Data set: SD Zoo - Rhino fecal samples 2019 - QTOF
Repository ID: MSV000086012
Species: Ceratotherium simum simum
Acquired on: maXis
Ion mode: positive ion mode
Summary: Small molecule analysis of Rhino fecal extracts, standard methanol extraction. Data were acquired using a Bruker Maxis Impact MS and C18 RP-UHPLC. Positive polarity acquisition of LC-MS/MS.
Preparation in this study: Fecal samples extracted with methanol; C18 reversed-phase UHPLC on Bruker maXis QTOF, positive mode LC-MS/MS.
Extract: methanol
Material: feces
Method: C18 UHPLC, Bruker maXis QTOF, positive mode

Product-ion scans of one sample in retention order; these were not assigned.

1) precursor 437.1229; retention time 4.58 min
123.0450: 2 | 125.0585: 2 | 133.0645: 3 | 149.0972: 2 | 153.0192: 6 | 179.0699: 2 | 215.0670: 4 | 223.0953: 2 | 235.1367: 3 | 237.1104: 2 | 251.0861: 3 | 267.0681: 2 | 267.1208: 2 | 279.0658: 18 | 280.0685: 7 | 298.2004: 3 | 307.0921: 4 | 307.1260: 2 | 308.0985: 2 | 312.0602: 2 | 323.0549: 4 | 331.0857: 2 | 333.1141: 30 | 334.1104: 3 | 337.1662: 2 | 338.2332: 4 | 351.1156: 3 | 377.1903: 2 | 395.1132: 6 | 396.1223: 2 | 419.1096: 3 | 420.1220: 2 | 435.2064: 3 | 435.2351: 3 | 437.1240: 100

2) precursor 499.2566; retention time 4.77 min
231.0904: 3 | 251.0953: 6 | 257.1066: 3 | 269.1063: 36 | 270.1088: 6 | 287.1166: 65 | 288.1195: 8 | 305.1273: 100 | 306.1309: 10 | 323.1389: 9 | 499.2577: 14

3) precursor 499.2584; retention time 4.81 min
109.0278: 5 | 123.0415: 16 | 133.1002: 5 | 151.0787: 5 | 179.0666: 4 | 195.0994: 5 | 209.0760: 5 | 213.0820: 5 | 221.0791: 4 | 237.1071: 5 | 251.0990: 4 | 253.1414: 5 | 267.0717: 5 | 267.1259: 5 | 269.1095: 49 | 270.1122: 10 | 287.1176: 79 | 288.1248: 8 | 289.1125: 4 | 305.1278: 100 | 306.1310: 16 | 307.1313: 6 | 311.1118: 4 | 323.0544: 5 | 323.1364: 8 | 339.0839: 4 | 368.2596: 9 | 382.1519: 4 | 386.2690: 19 | 404.2760: 17 | 435.1441: 5 | 453.1873: 7 | 465.3010: 5 | 480.2939: 4 | 481.1854: 8 | 497.2255: 5

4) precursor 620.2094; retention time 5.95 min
125.9921: 4 | 204.9757: 4 | 269.9391: 3 | 274.9327: 3 | 287.9496: 5 | 289.9423: 7 | 291.9396: 5 | 331.9569: 16 | 333.9503: 4 | 349.1959: 5 | 349.9671: 4 | 351.9612: 7 | 352.9414: 3 | 353.9514: 4 | 373.9674: 4 | 393.9717: 17 | 394.9787: 3 | 395.9703: 4 | 413.9749: 11 | 415.9723: 10 | 437.1933: 4 | 455.9856: 18 | 457.9810: 8 | 475.9944: 20 | 477.9908: 36 | 478.9926: 4 | 540.0054: 100 | 541.0075: 15 | 558.0139: 33 | 559.0236: 4 | 561.1978: 7 | 562.2007: 4 | 617.2943: 6 | 618.2053: 6 | 618.3144: 4 | 620.2114: 35

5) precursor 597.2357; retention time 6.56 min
145.1018: 1 | 237.1181: 2 | 310.1422: 1 | 464.2599: 1 | 465.2332: 1 | 466.2331: 2 | 480.2201: 1 | 481.2156: 2 | 481.2667: 2 | 496.2158: 2 | 507.2456: 4 | 508.2574: 2 | 509.2145: 1 | 510.2219: 1 | 511.2242: 1 | 520.2078: 1 | 523.2344: 1 | 524.2423: 1 | 525.2518: 14 | 526.2579: 4 | 533.2225: 1 | 535.2349: 2 | 551.2281: 4 | 552.2321: 2 | 553.2428: 25 | 554.2495: 9 | 555.2502: 2 | 556.2284: 1 | 568.2331: 4 | 569.2402: 28 | 570.2395: 7 | 571.2490: 3 | 579.2222: 7 | 580.2343: 3 | 595.2579: 1 | 597.2350: 100

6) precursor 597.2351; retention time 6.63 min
123.0437: 7 | 137.0568: 4 | 185.0770: 3 | 223.0933: 3 | 253.1460: 7 | 295.1516: 4 | 311.1460: 4 | 322.2523: 4 | 329.1545: 5 | 337.1730: 7 | 339.2923: 7 | 493.2216: 4 | 507.2404: 9 | 525.1364: 3 | 525.2495: 11 | 526.2588: 5 | 534.2683: 4 | 539.3227: 5 | 553.2467: 17 | 554.2429: 10 | 555.2386: 5 | 556.2363: 4 | 567.2627: 4 | 568.2422: 4 | 569.2391: 31 | 570.2454: 8 | 579.2513: 5 | 595.2537: 10 | 595.3137: 5 | 597.2344: 100

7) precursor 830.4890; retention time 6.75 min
193.0848: 2 | 199.1480: 2 | 283.1189: 3 | 403.1947: 2 | 421.2343: 3 | 645.3524: 3 | 758.4395: 2 | 759.4291: 2 | 830.4897: 100

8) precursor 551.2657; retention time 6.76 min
181.0838: 2 | 197.0827: 2 | 225.0783: 2 | 249.1121: 3 | 335.1466: 2 | 461.2198: 2 | 479.2509: 2 | 492.2470: 5 | 493.2624: 2 | 494.2733: 2 | 505.2333: 4 | 506.2318: 3 | 507.2516: 2 | 509.2121: 3 | 521.2634: 3 | 523.2382: 2 | 523.2711: 2 | 524.2762: 3 | 533.2407: 3 | 534.2521: 2 | 536.2411: 2 | 548.2855: 2 | 548.8034: 3 | 549.3514: 3 | 551.2661: 100

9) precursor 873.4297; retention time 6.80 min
411.2192: 6 | 467.1776: 5 | 596.2939: 5 | 772.4867: 6 | 873.4268: 100

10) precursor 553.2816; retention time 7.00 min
465.2293: 3 | 481.2638: 2 | 481.2952: 3 | 509.2527: 4 | 522.2261: 5 | 523.2703: 5 | 524.2657: 2 | 525.2866: 6 | 535.2693: 3 | 551.2662: 34 | 551.3551: 100 | 553.2812: 89

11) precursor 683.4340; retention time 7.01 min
123.0418: 1 | 211.0947: 1 | 253.1016: 1 | 311.1490: 1 | 331.1757: 1 | 681.3575: 1 | 683.4329: 100

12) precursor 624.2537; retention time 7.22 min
393.9712: 2 | 455.9866: 3 | 475.9930: 3 | 477.9897: 4 | 540.0063: 12 | 545.2206: 3 | 558.0154: 4 | 605.2374: 3 | 622.0285: 100 | 624.2518: 2

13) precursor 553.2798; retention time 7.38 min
121.1020: 3 | 123.0410: 3 | 123.0789: 2 | 177.0883: 2 | 179.0684: 3 | 181.0837: 3 | 191.0705: 3 | 195.1016: 2 | 221.1139: 2 | 279.1168: 2 | 423.2528: 3 | 463.2509: 3 | 478.2167: 2 | 479.2236: 3 | 481.3033: 4 | 495.2680: 4 | 523.2671: 5 | 524.2736: 5 | 525.2491: 3 | 525.2824: 9 | 535.2623: 5 | 536.2724: 3 | 550.6228: 2 | 551.2645: 65 | 551.3558: 9 | 553.2819: 100

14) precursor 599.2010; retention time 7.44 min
123.0404: 10 | 133.0847: 7 | 163.1131: 5 | 181.0852: 5 | 253.1040: 8 | 469.1409: 7 | 470.1557: 12 | 471.1307: 8 | 472.1560: 6 | 484.1599: 15 | 486.1505: 6 | 487.1628: 6 | 496.1222: 6 | 497.1655: 6 | 498.1894: 7 | 499.1893: 21 | 500.1844: 8 | 501.1842: 13 | 502.1746: 7 | 503.1700: 6 | 525.1609: 6 | 539.2784: 8 | 553.1956: 6 | 553.2838: 8 | 569.2810: 6 | 570.1620: 25 | 571.2053: 100 | 572.2125: 43 | 573.2036: 54 | 574.1626: 8 | 574.2037: 19 | 575.1947: 26 | 596.2390: 7 | 597.1890: 7 | 597.2715: 18 | 599.1975: 69

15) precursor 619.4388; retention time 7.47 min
125.9913: 2 | 163.0695: 2 | 163.1133: 4 | 164.1172: 2 | 186.9624: 2 | 204.9744: 2 | 245.9379: 2 | 269.9406: 3 | 274.9368: 3 | 287.9486: 2 | 289.9435: 2 | 290.9289: 3 | 323.1461: 2 | 331.9595: 6 | 333.9482: 4 | 349.9637: 2 | 351.9616: 4 | 352.9422: 2 | 373.9736: 2 | 391.9724: 2 | 393.9716: 13 | 413.9802: 7 | 415.9745: 8 | 455.9909: 10 | 457.9874: 3 | 475.9980: 12 | 477.9910: 27 | 478.9898: 3 | 539.9557: 3 | 540.0058: 54 | 541.0118: 3 | 558.0215: 16 | 563.1985: 3 | 573.2253: 2 | 602.0224: 2 | 619.4398: 100

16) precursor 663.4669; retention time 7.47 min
181.0859: 6 | 181.1209: 4 | 251.1239: 5 | 381.2042: 4 | 443.1131: 4 | 571.3315: 4 | 661.4309: 13 | 663.4661: 100

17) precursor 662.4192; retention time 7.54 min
150.0526: 1 | 222.1112: 6 | 263.1385: 2 | 277.1504: 3 | 335.1885: 3 | 349.2125: 2 | 363.1882: 3 | 377.2063: 3 | 430.2719: 2 | 435.2476: 3 | 449.2625: 2 | 462.2576: 11 | 463.2627: 2 | 476.2752: 16 | 477.2807: 4 | 534.3156: 5 | 535.3218: 2 | 548.3301: 7 | 549.3379: 2 | 589.3566: 44 | 590.3595: 16 | 591.3661: 2 | 605.3475: 1 | 633.4243: 1 | 659.4275: 2 | 660.4340: 1 | 662.4179: 100

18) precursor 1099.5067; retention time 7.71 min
549.2502: 26 | 550.2518: 11 | 551.2651: 100 | 552.2686: 38 | 553.2497: 11 | 554.2510: 3

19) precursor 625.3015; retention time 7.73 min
393.9733: 3 | 413.9791: 2 | 477.9904: 6 | 479.2416: 2 | 540.0071: 14 | 541.0078: 4 | 552.2744: 11 | 553.2752: 4 | 558.0126: 5 | 565.2816: 11 | 566.2847: 5 | 622.0284: 100 | 623.0314: 23 | 623.2527: 2 | 623.2859: 3 | 625.3031: 46

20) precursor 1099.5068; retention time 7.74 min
549.2495: 19 | 550.2511: 5 | 551.2652: 100 | 552.2692: 38 | 553.2663: 11 | 554.2516: 3

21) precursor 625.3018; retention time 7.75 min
393.9740: 4 | 413.9761: 2 | 415.9816: 3 | 455.9834: 2 | 465.2232: 2 | 475.9937: 5 | 477.9903: 6 | 479.2466: 7 | 480.2508: 2 | 540.0090: 14 | 541.0112: 3 | 551.2646: 3 | 552.2739: 18 | 553.2765: 9 | 554.2825: 3 | 558.0159: 4 | 565.2828: 13 | 566.2842: 8 | 622.0272: 100 | 623.0323: 25 | 623.2527: 3 | 625.3019: 62

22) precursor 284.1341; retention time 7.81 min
182.0842: 12 | 184.1006: 18 | 189.0916: 15 | 190.0999: 43 | 195.0917: 30 | 196.0998: 59 | 197.1074: 25 | 198.1139: 30 | 201.0935: 15 | 202.0998: 34 | 203.1079: 53 | 204.1143: 36 | 208.0989: 13 | 209.0901: 21 | 210.1140: 36 | 211.1217: 21 | 212.1309: 36 | 215.1048: 11 | 216.0973: 44 | 217.1053: 47 | 218.1304: 100 | 223.0879: 38 | 224.1104: 28 | 225.1175: 11 | 226.1267: 24 | 230.0943: 75 | 231.1187: 39 | 232.1272: 32 | 237.1018: 20 | 238.1144: 31 | 239.1351: 25 | 240.1259: 51 | 245.1189: 25 | 252.1267: 44

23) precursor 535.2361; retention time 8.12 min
132.9910: 4 | 181.0863: 6 | 197.0795: 5 | 282.2776: 6 | 307.1036: 4 | 353.1586: 4 | 381.1811: 5 | 448.2409: 6 | 463.2513: 4 | 475.1930: 5 | 475.2251: 9 | 489.2268: 13 | 490.2486: 4 | 498.2809: 6 | 507.2400: 10 | 532.3568: 4 | 533.2559: 5 | 533.4147: 8 | 535.2354: 100

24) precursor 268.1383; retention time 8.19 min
117.0584: 5 | 120.0771: 5 | 130.0631: 5 | 133.1011: 4 | 182.0807: 4 | 183.0973: 5 | 187.0756: 8 | 188.0802: 6 | 190.1010: 5 | 195.0922: 34 | 196.1001: 23 | 197.1061: 15 | 201.0924: 13 | 202.0997: 56 | 203.1081: 14 | 204.1198: 10 | 208.0973: 7 | 209.1071: 36 | 210.1144: 42 | 211.1169: 6 | 216.1146: 24 | 217.1207: 14 | 218.1285: 6 | 221.1070: 5 | 222.1173: 6 | 223.1104: 12 | 224.1256: 20 | 225.1388: 8 | 231.1416: 7 | 238.1287: 100 | 240.1292: 4 | 247.1320: 5

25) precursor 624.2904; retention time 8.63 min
475.9956: 3 | 477.9891: 4 | 540.0063: 11 | 545.2561: 4 | 558.0148: 5 | 605.2769: 3 | 622.0285: 100

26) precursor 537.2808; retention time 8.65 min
135.0787: 6 | 137.0965: 5 | 163.0750: 5 | 165.0934: 7 | 177.0891: 8 | 193.0833: 7 | 197.0767: 6 | 209.0814: 4 | 223.0909: 5 | 237.1124: 6 | 249.1103: 5 | 251.1346: 5 | 253.1440: 6 | 257.2682: 5 | 281.1371: 9 | 282.2788: 11 | 293.1725: 6 | 295.1529: 8 | 323.1473: 5 | 351.1859: 6 | 367.1782: 5 | 409.2227: 4 | 447.2221: 6 | 476.2499: 6 | 507.2778: 6 | 508.2574: 9 | 509.3040: 8 | 535.2719: 100 | 535.3409: 7 | 537.2842: 88

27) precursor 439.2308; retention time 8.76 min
109.1013: 31 | 119.0881: 52 | 121.0619: 36 | 121.1019: 61 | 123.0410: 48 | 137.0561: 44 | 137.1345: 36 | 149.1300: 43 | 165.0893: 29 | 177.0878: 35 | 179.0694: 82 | 181.0844: 31 | 189.1635: 61 | 191.1789: 37 | 193.0802: 57 | 195.0973: 56 | 197.0801: 52 | 201.1662: 29 | 209.0816: 100 | 215.1802: 33 | 221.1604: 30 | 235.1302: 68 | 235.1681: 62 | 237.1115: 97 | 249.1101: 34 | 251.0856: 32 | 251.1231: 89 | 253.1035: 39 | 279.1210: 64 | 287.2445: 50 | 301.2621: 32 | 351.1682: 32 | 437.2008: 56 | 439.2364: 94

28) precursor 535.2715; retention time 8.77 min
137.0536: 6 | 179.0650: 7 | 184.8901: 8 | 193.0842: 7 | 195.1005: 6 | 237.1068: 6 | 251.0924: 5 | 282.2792: 8 | 393.2203: 5 | 507.2733: 11 | 509.2856: 8 | 533.3843: 6 | 535.2711: 100

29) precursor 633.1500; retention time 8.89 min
121.0619: 4 | 123.0412: 4 | 177.0871: 2 | 196.0805: 3 | 197.0791: 5 | 207.1030: 2 | 209.0771: 3 | 211.0930: 5 | 223.0637: 2 | 224.0615: 2 | 225.0660: 3 | 227.0417: 4 | 237.1087: 4 | 239.1238: 4 | 251.0921: 3 | 255.1212: 4 | 267.1533: 3 | 277.1453: 2 | 295.1536: 3 | 299.0634: 3 | 311.1407: 3 | 323.1468: 3 | 325.1667: 3 | 329.1578: 2 | 329.2425: 3 | 351.1805: 3 | 356.0736: 3 | 357.0741: 5 | 369.1913: 2 | 383.1679: 2 | 501.2703: 3 | 545.2559: 2 | 605.2805: 2 | 631.3273: 6 | 631.4703: 5 | 633.1495: 100

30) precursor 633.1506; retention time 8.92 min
123.0417: 14 | 137.0581: 7 | 179.0706: 5 | 181.0811: 5 | 183.0989: 7 | 209.0787: 13 | 211.0932: 9 | 235.1370: 5 | 237.1100: 7 | 238.1134: 7 | 249.1184: 5 | 251.1237: 10 | 253.1098: 5 | 255.1124: 11 | 269.1374: 7 | 295.1517: 7 | 313.1626: 6 | 323.1473: 13 | 327.1387: 5 | 335.1513: 5 | 351.1740: 12 | 353.1609: 5 | 353.1920: 5 | 615.4716: 5 | 630.4520: 7 | 631.2958: 6 | 631.4282: 6 | 631.4700: 6 | 633.1502: 100

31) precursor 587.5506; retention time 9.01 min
123.0407: 12 | 137.0576: 6 | 149.0603: 4 | 165.0557: 3 | 181.0847: 5 | 195.0966: 5 | 197.0798: 4 | 205.0885: 4 | 209.0779: 8 | 211.0900: 5 | 223.0934: 4 | 225.1085: 3 | 237.1095: 9 | 255.1219: 5 | 283.1165: 4 | 295.1483: 5 | 297.1276: 5 | 307.1483: 4 | 311.1479: 4 | 327.1117: 4 | 397.1855: 4 | 399.1965: 3 | 585.3214: 4 | 587.5448: 100

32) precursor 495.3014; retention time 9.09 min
123.0429: 12 | 137.0571: 6 | 179.0676: 7 | 179.1024: 3 | 181.0825: 8 | 191.0699: 3 | 193.0867: 6 | 195.0959: 3 | 197.0806: 5 | 209.0808: 5 | 221.1111: 3 | 223.0980: 3 | 223.1334: 4 | 235.1293: 7 | 237.1099: 15 | 251.1277: 4 | 253.1019: 10 | 253.1403: 4 | 265.1417: 5 | 267.1220: 6 | 279.1230: 3 | 295.1213: 4 | 295.1537: 6 | 309.1711: 4 | 321.1297: 3 | 321.1678: 4 | 323.1475: 6 | 337.1588: 3 | 351.1786: 5 | 367.1775: 3 | 369.1878: 4 | 435.2351: 3 | 437.1759: 4 | 493.2297: 7 | 493.2817: 7 | 495.2993: 100

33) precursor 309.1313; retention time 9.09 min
82.9434: 22 | 83.0873: 39 | 100.0767: 31 | 102.0905: 42 | 107.0855: 22 | 109.1004: 25 | 121.1038: 30 | 123.0790: 32 | 128.1084: 24 | 136.1205: 24 | 149.1345: 29 | 179.0693: 55 | 181.0836: 47 | 184.8896: 23 | 193.0838: 34 | 237.1098: 100 | 249.1045: 35 | 251.1237: 62 | 253.1443: 48 | 268.3017: 26 | 307.1556: 33 | 309.1269: 51

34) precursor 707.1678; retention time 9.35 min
123.0410: 3 | 137.0598: 2 | 179.1016: 2 | 193.0822: 2 | 197.0783: 2 | 207.0986: 2 | 209.0769: 2 | 211.0935: 2 | 223.0637: 3 | 225.0557: 2 | 225.0822: 1 | 237.1103: 3 | 237.1444: 1 | 255.1185: 2 | 267.1227: 2 | 279.1252: 1 | 295.1487: 3 | 300.0643: 1 | 301.0588: 2 | 302.0562: 1 | 307.1652: 3 | 309.1395: 2 | 351.1754: 2 | 355.0714: 3 | 356.0758: 3 | 357.0614: 2 | 358.0680: 1 | 359.0255: 2 | 361.0226: 1 | 363.1700: 1 | 367.2133: 2 | 425.2125: 1 | 705.4009: 2 | 707.1682: 100

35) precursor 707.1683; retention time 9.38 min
99.0447: 2 | 123.0428: 3 | 125.0180: 2 | 137.0608: 4 | 164.0850: 2 | 193.0839: 2 | 195.1019: 3 | 197.0780: 2 | 227.0366: 2 | 237.1086: 4 | 255.1207: 2 | 285.0109: 2 | 291.1540: 2 | 293.1373: 2 | 301.0603: 2 | 329.1593: 2 | 351.1743: 3 | 355.0730: 2 | 356.0709: 6 | 357.0701: 2 | 359.0364: 2 | 401.1809: 2 | 409.2267: 2 | 431.0824: 2 | 443.1836: 2 | 705.3770: 2 | 705.4882: 2 | 707.1675: 100

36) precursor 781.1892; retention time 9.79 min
123.0436: 5 | 137.0613: 3 | 177.0897: 3 | 179.0680: 3 | 181.0820: 3 | 193.0833: 2 | 209.0755: 2 | 223.0925: 4 | 235.1006: 2 | 237.1092: 3 | 251.1259: 2 | 265.1073: 2 | 267.1194: 4 | 279.1216: 2 | 283.1152: 3 | 299.0610: 5 | 301.0690: 2 | 307.1530: 4 | 325.1602: 2 | 343.1771: 3 | 351.1760: 3 | 353.1577: 3 | 355.0711: 4 | 357.0729: 4 | 365.2027: 2 | 373.1032: 3 | 374.0981: 2 | 381.1845: 3 | 397.1825: 2 | 407.2032: 2 | 415.1911: 3 | 425.2161: 3 | 437.2154: 2 | 451.2676: 2 | 779.4526: 3 | 781.1879: 100

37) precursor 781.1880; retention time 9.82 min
123.0429: 3 | 138.0618: 2 | 179.0694: 2 | 183.0679: 2 | 195.0999: 3 | 197.0788: 2 | 211.0957: 2 | 223.0631: 5 | 224.0676: 2 | 225.0581: 2 | 237.1063: 2 | 242.8519: 2 | 256.1285: 2 | 281.0524: 2 | 293.1348: 2 | 297.0811: 2 | 299.0582: 3 | 301.0616: 3 | 311.1488: 2 | 341.1549: 2 | 355.0675: 4 | 356.0695: 3 | 357.0725: 6 | 358.0688: 2 | 359.0276: 3 | 361.0374: 3 | 367.1720: 2 | 369.1850: 3 | 371.0999: 2 | 373.0999: 2 | 381.1963: 2 | 385.1851: 2 | 423.2076: 2 | 425.2008: 2 | 483.2559: 2 | 781.1882: 100

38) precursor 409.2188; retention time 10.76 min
123.0429: 20 | 137.0570: 7 | 163.0725: 7 | 177.0893: 17 | 179.0678: 68 | 179.1038: 11 | 181.0823: 11 | 183.0652: 9 | 191.0651: 9 | 193.0825: 10 | 195.0991: 43 | 197.0781: 10 | 209.0792: 18 | 220.1075: 7 | 221.1143: 16 | 223.0936: 40 | 235.0932: 9 | 235.1345: 13 | 237.1093: 100 | 238.1106: 12 | 251.1279: 9 | 267.1217: 9 | 277.1416: 13 | 279.1177: 6 | 279.1531: 10 | 281.1343: 11 | 291.1621: 17 | 293.1354: 25 | 293.1751: 7 | 294.1371: 8 | 295.1536: 18 | 349.1599: 11 | 349.1990: 11 | 351.1789: 39 | 407.2090: 23 | 409.2202: 41

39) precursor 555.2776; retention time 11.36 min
90.9758: 21 | 121.0627: 28 | 123.0411: 93 | 137.0574: 38 | 158.9623: 25 | 163.0736: 27 | 177.0869: 21 | 179.0683: 40 | 179.1026: 25 | 181.0840: 68 | 193.0827: 46 | 195.0992: 65 | 197.0775: 29 | 209.0799: 23 | 211.0927: 24 | 223.0946: 33 | 226.9506: 22 | 235.1314: 33 | 237.1096: 100 | 238.1144: 22 | 239.1318: 20 | 251.1251: 49 | 253.1039: 19 | 255.1199: 17 | 267.1242: 18 | 293.1324: 22 | 295.1533: 71 | 309.1662: 37 | 311.1449: 22 | 323.1450: 23 | 325.1647: 18 | 383.2023: 19 | 427.2304: 19 | 551.6346: 19 | 552.6390: 44 | 553.2726: 28

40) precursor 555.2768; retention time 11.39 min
90.9762: 20 | 121.0628: 27 | 123.0417: 94 | 137.0573: 71 | 158.9628: 43 | 163.0740: 28 | 177.0873: 42 | 179.0675: 30 | 179.1041: 26 | 181.0829: 68 | 193.0847: 33 | 195.1009: 97 | 197.0788: 51 | 209.0815: 26 | 211.0925: 33 | 223.0962: 36 | 226.9498: 37 | 235.1315: 35 | 237.1094: 86 | 251.1249: 51 | 255.1182: 35 | 267.1224: 30 | 279.1229: 32 | 293.1724: 27 | 295.1509: 100 | 307.1517: 31 | 309.1675: 52 | 311.1464: 52 | 325.1678: 22 | 337.1609: 27 | 351.1779: 36 | 353.1902: 27 | 367.1713: 25 | 552.6378: 37 | 553.2963: 52 | 555.2760: 26

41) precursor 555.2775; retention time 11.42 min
123.0420: 87 | 125.0187: 19 | 137.0569: 23 | 158.9618: 20 | 177.0874: 29 | 179.0703: 25 | 181.0862: 55 | 193.0827: 62 | 195.0977: 29 | 196.0711: 18 | 196.1047: 21 | 197.0794: 23 | 209.0772: 42 | 211.0950: 19 | 216.9248: 28 | 221.1182: 22 | 223.0936: 37 | 226.9527: 24 | 235.1301: 51 | 237.1102: 100 | 249.1057: 28 | 251.0871: 27 | 251.1244: 35 | 253.1036: 27 | 253.1414: 22 | 267.1187: 30 | 293.1679: 18 | 295.1540: 36 | 309.1272: 26 | 309.1664: 33 | 311.1485: 34 | 323.1479: 22 | 351.1802: 32 | 552.6369: 36 | 553.2966: 60 | 555.2769: 37

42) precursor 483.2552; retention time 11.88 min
90.9746: 10 | 123.0421: 57 | 137.0573: 21 | 177.0868: 15 | 179.0677: 27 | 179.1066: 16 | 181.0826: 34 | 193.0837: 21 | 195.0988: 24 | 197.0775: 16 | 209.0769: 25 | 211.0938: 12 | 221.1142: 19 | 223.0945: 21 | 235.1318: 21 | 237.1107: 100 | 238.1166: 11 | 251.1266: 16 | 253.1037: 12 | 253.1419: 21 | 277.1409: 16 | 279.1202: 11 | 293.1390: 17 | 293.1733: 11 | 295.1200: 14 | 295.1479: 37 | 307.1509: 10 | 309.1657: 18 | 311.1457: 12 | 351.1789: 16 | 353.1928: 20 | 393.2253: 11 | 407.1987: 10 | 423.1904: 14 | 481.2760: 34 | 483.2538: 40

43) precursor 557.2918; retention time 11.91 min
123.0414: 100 | 124.0461: 25 | 158.9642: 54 | 165.0504: 30 | 177.0896: 43 | 179.0656: 44 | 181.0826: 91 | 193.0841: 41 | 195.0985: 61 | 197.0779: 72 | 209.0816: 62 | 209.1140: 40 | 211.0938: 54 | 216.9220: 26 | 221.0769: 27 | 221.1140: 33 | 223.0954: 33 | 226.9490: 44 | 235.1276: 41 | 237.1109: 99 | 238.1144: 36 | 239.1237: 38 | 251.1246: 80 | 253.1402: 40 | 255.1212: 37 | 267.1209: 55 | 269.1330: 29 | 295.1483: 59 | 309.1681: 43 | 311.1467: 78 | 325.1615: 25 | 351.1771: 32 | 353.1765: 33 | 425.2109: 45 | 555.3015: 48 | 557.2917: 63
